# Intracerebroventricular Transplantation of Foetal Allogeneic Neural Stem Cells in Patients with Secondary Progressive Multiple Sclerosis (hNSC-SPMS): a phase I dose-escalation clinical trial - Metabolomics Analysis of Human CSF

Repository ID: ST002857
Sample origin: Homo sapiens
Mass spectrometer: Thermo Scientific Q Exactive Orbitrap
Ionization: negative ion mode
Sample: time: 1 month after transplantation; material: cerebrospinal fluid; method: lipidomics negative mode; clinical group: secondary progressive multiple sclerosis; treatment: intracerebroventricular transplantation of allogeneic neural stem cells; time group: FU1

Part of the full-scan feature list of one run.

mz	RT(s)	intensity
376.9070	290	9.1e3
202.1444	290	8.2e3
176.8583	290	6.4e3
299.2595	291	8.6e3
181.0087	291	8.1e3
252.1355	291	8.0e3
473.2186	292	7.5e3
272.8837	292	7.4e3
232.9655	292	7.2e3
255.1605	292	5.5e3
241.1447	292	6.5e3
364.9612	292	6.3e3
196.9014	293	1.0e4
283.2283	293	9.0e3
158.1259	293	7.6e3
282.9951	293	7.4e3
256.8659	293	6.7e3
803.1607	293	6.5e3
214.0983	293	5.3e3
242.8668	293	7.1e3
242.0608	294	6.0e3
221.0246	294	1.2e4
201.1492	294	6.0e3
175.1332	294	5.3e3
211.1701	295	7.1e3
179.0135	295	6.8e3
334.8967	295	7.2e3
151.0391	295	5.0e3
223.0820	295	7.8e3
178.9720	295	5.6e3
581.1409	296	6.7e3
264.1820	296	5.6e3
266.8624	296	8.8e3
191.1184	296	7.8e3
273.1360	297	5.8e3
205.0066	297	5.5e3
159.9383	298	7.3e3
